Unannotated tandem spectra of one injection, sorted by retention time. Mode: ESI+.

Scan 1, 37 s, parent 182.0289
80.945[10]
113.964[11]
116.966[28]
117.990[12]
130.982[32]
136.001[13]
136.076[5]
144.997[21]
156.997[10]
159.013[100]

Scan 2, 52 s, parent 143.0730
70.013[7]
78.997[10]
79.018[33]
84.960[11]
88.023[13]
97.008[37]
102.013[7]
117.070[5]
120.024[100]
143.073[17]

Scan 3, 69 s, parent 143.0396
70.013[7]
78.997[9]
79.018[40]
84.960[12]
88.023[21]
97.008[35]
102.013[6]
120.024[100]

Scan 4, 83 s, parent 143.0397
70.013[9]
78.997[8]
79.018[52]
84.960[9]
88.023[22]
97.008[35]
102.013[7]
120.024[100]

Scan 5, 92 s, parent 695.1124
98.975[47]
143.002[35]
158.996[37]
161.013[33]
177.007[28]
219.018[46]
377.018[100]
395.028[29]
631.099[32]
649.109[24]

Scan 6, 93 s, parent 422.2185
107.049[29]
209.127[8]
210.135[14]
213.077[14]
214.085[8]
222.135[9]
314.161[18]
315.169[77]
316.175[31]
422.218[100]

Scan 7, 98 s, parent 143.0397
70.013[11]
78.997[9]
79.018[55]
84.960[10]
88.023[23]
97.008[35]
102.013[6]
120.024[100]

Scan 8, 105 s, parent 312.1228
70.065[10]
117.033[10]
145.028[58]
177.054[100]
195.092[17]
198.037[6]
221.107[79]
247.122[6]
264.150[68]
304.844[4]

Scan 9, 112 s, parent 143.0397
70.013[14]
78.997[9]
79.018[81]
84.960[12]
88.023[35]
97.008[35]
102.013[6]
120.024[100]

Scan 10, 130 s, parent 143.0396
70.013[18]
78.997[9]
79.018[95]
84.960[12]
88.023[41]
97.008[36]
102.013[6]
120.024[100]

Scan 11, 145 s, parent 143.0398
70.013[20]
78.997[7]
79.018[100]
84.960[10]
88.023[45]
97.008[23]
102.013[4]
120.024[67]

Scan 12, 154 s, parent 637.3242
109.887[7]
271.144[17]
293.858[6]
338.105[7]
343.165[38]
344.174[100]
637.322[39]

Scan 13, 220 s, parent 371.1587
339.131[100]
371.157[16]

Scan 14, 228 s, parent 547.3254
227.154[9]
241.169[5]
255.149[15]
271.144[9]
285.160[6]
299.176[100]
300.183[94]
422.243[20]
425.267[22]
547.324[65]

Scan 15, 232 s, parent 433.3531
161.132[8]
162.127[10]
163.131[7]
252.301[4]
274.225[5]
415.339[22]
433.350[100]

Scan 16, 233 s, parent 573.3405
148.073[25]
202.084[12]
269.164[5]
271.177[4]
315.167[5]
323.173[54]
404.266[8]
448.257[73]
478.320[3]
573.341[100]

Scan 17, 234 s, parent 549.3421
227.155[9]
241.170[8]
271.144[8]
285.159[9]
299.175[52]
300.150[6]
300.183[100]
424.259[8]
425.267[16]
549.340[79]

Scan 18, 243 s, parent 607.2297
108.081[10]
137.024[5]
168.102[30]
180.101[8]
293.186[22]
315.050[100]

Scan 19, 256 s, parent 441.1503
100.992[4]
107.086[4]
119.049[7]
218.082[4]
265.070[6]
266.077[4]
310.104[13]
311.110[32]
312.114[17]
441.152[100]

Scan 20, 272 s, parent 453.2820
93.070[10]
107.085[8]
109.101[7]
119.086[11]
121.101[7]
133.102[9]
135.116[7]
189.163[9]
203.180[16]
453.283[100]

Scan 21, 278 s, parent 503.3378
241.170[6]
255.186[100]
256.194[16]
378.253[5]
379.262[9]
503.337[28]

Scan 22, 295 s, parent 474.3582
131.085[9]
147.117[12]
149.097[17]
161.132[18]
255.210[36]
273.221[46]
385.311[17]
396.326[11]
414.336[100]
474.362[58]

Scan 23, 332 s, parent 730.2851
184.074[3]
329.119[3]
331.136[3]
332.143[11]
333.151[100]
335.259[4]
376.171[5]
406.180[11]
407.187[3]

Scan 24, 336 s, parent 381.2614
79.054[6]
99.044[6]
155.070[14]
265.273[10]
381.260[100]

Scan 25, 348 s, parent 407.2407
81.070[9]
95.060[20]
152.100[6]
333.327[16]
334.329[17]
347.219[24]
360.338[14]
361.341[7]
362.351[11]
407.239[100]

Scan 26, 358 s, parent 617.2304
84.960[14]
98.975[15]
143.002[16]
161.012[17]
264.969[17]
282.979[31]
300.990[11]
317.179[47]
335.190[11]
617.231[100]

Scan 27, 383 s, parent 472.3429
95.085[12]
105.070[12]
121.065[15]
161.132[28]
255.211[64]
300.260[16]
365.284[16]
394.310[22]
412.321[100]
472.339[61]

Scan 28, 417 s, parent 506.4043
73.029[5]
86.096[4]
104.107[100]
132.102[14]
506.405[62]

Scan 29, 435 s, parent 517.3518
79.055[22]
81.034[15]
81.070[15]
91.054[16]
93.070[22]
105.070[9]
121.101[14]
193.122[17]
211.133[10]
517.349[100]

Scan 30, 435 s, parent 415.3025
81.070[3]
91.054[3]
115.037[22]
119.086[68]
135.080[3]
161.096[3]
175.111[3]
415.303[100]

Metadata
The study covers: Homo sapiens, Solanum lycopersicum
MS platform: Q Exactive
Group: mixture percent fecal 1_fecal 2_tomato_serum: 20_20_40_20
Material: mixture of extracts
Method: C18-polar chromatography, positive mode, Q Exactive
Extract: 70/30 methanol/water, SPE
Data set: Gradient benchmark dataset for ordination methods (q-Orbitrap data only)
